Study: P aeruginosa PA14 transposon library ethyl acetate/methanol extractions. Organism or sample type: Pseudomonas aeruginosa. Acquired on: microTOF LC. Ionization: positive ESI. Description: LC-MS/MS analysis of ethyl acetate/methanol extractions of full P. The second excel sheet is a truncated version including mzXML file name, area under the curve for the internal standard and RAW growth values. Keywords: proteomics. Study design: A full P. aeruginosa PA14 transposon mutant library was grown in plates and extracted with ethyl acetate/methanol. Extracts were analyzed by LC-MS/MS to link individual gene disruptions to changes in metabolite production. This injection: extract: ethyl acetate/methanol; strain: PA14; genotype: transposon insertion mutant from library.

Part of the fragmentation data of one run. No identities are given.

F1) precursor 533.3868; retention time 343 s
153.130:100 181.159:91 163.148:61 171.136:48 199.169:43 135.118:17 111.117:11 97.099:10 95.088:10 121.102:9

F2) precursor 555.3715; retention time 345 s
409.293:100 211.133:87 357.190:67 239.163:29 169.041:18 385.225:17 410.297:15 358.179:12 187.056:10 553.342:10

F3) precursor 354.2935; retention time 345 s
186.092:100 172.073:58 173.083:47 159.066:40 352.266:39 231.951:24 198.096:20 160.082:14 157.007:13 184.084:8

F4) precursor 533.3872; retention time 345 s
181.160:100 153.128:96 163.149:75 171.138:66 199.171:38 135.115:24 200.174:15 107.087:10 182.161:10 109.106:8

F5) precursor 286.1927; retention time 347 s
175.062:100 186.056:95 188.071:38 146.061:33 147.068:22 174.051:16 189.075:13 176.073:12 200.066:12 101.045:11

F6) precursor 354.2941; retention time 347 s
172.079:100 159.068:91 352.258:69 158.119:24 173.081:24 160.073:24 245.022:22 217.149:21 184.077:16 186.092:16

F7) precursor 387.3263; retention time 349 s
153.129:100 181.160:48 163.150:28 111.116:22 135.118:21 199.178:19 84.112:17 109.101:17 97.070:14 87.050:14

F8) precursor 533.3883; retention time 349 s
153.129:100 163.150:76 181.160:76 199.171:44 171.140:35 135.119:26 107.083:12 97.069:10 164.151:9 182.166:9

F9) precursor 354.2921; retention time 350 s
172.075:100 352.266:63 186.092:53 159.075:49 173.084:44 214.125:42 257.192:29 184.071:22 198.096:20 130.065:19

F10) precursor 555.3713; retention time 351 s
409.290:100 211.133:63 357.189:39 410.283:22 212.137:16 187.061:13 239.162:12 169.043:11 529.524:11 411.313:9

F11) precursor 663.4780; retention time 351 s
495.266:100 551.328:73 439.199:60 552.332:36 608.390:26 383.143:25 440.204:20 607.385:16 384.153:11 496.273:10

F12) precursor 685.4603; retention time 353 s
553.339:100 327.098:66 585.109:61 496.370:57 149.941:55 353.259:55 412.073:55 407.299:52 427.083:52 288.211:50

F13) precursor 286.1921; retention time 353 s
186.055:100 175.066:84 146.058:23 187.065:16 188.072:14 147.067:12 176.067:12 158.056:11 167.067:9 184.072:9

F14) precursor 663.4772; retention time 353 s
495.261:100 551.329:98 439.204:95 496.269:57 383.142:41 607.392:35 552.330:25 327.074:23 608.393:23 440.209:15

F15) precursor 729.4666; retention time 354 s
685.439:100 686.443:79 315.108:33 437.328:30 583.387:21 591.525:16 317.112:14 531.269:11 183.174:10 667.206:10

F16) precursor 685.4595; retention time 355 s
353.266:100 354.263:33 211.134:32 495.263:28 468.333:23 171.137:21 286.191:21 513.197:21 358.301:18 551.314:13

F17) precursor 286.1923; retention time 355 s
186.057:100 175.066:71 176.069:30 188.073:29 146.061:16 200.070:15 202.082:15 214.126:9 147.065:8 161.100:8

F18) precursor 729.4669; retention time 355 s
685.441:100 686.443:91 315.112:88 437.323:88 583.387:51 531.282:25 438.334:23 169.051:21 687.436:21 333.121:19

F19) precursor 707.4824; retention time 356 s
199.171:100 181.161:65 163.149:42 239.095:35 293.125:23 171.137:22 209.192:21 153.131:13 85.033:12 121.110:9

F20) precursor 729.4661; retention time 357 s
685.438:100 686.438:65 687.435:10 437.333:8 503.257:8 315.103:6 333.109:5 704.438:5 349.059:4 537.387:4

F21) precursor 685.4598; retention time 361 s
353.268:100 496.256:75 383.149:59 351.265:43 569.366:41 333.167:40 286.180:35 328.091:35 637.916:35 551.321:33

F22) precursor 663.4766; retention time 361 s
495.266:100 551.330:82 439.202:77 383.142:45 440.210:25 496.270:25 552.331:24 607.388:23 327.077:22 384.136:13

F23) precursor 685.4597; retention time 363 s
440.188:100 332.144:60 286.180:51 497.280:51 397.226:44 553.329:40 665.430:35 144.965:33 552.325:32

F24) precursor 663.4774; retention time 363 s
495.266:100 439.203:83 551.327:60 383.142:48 496.267:34 607.390:32 552.331:27 608.390:23 440.209:21 327.078:20

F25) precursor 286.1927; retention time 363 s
175.062:100 186.056:67 188.074:44 202.084:25 187.062:23 146.057:22 159.070:19 176.071:19 201.074:19 200.065:13

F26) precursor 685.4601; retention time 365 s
652.048:100 440.188:85 439.203:76 552.325:68 496.263:67 609.393:56 551.352:54 553.314:54 336.047:52 393.196:43

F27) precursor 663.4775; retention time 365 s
495.265:100 439.202:76 551.328:54 383.143:33 496.274:29 607.391:27 608.393:20 440.202:18 327.080:15 552.335:15

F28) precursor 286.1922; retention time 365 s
186.056:100 175.064:64 146.061:15 188.073:13 201.078:13 172.081:11 176.067:10 174.057:10 216.099:9 159.072:8

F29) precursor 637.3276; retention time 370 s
581.245:100 393.084:61 337.025:39 525.174:29 582.237:23 394.088:19 583.296:13 105.069:13 239.045:12 142.078:10

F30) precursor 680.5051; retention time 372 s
637.301:100 581.245:100 551.331:70 607.405:59 439.194:40 337.020:32 393.084:31 582.245:31 495.265:28 552.320:23
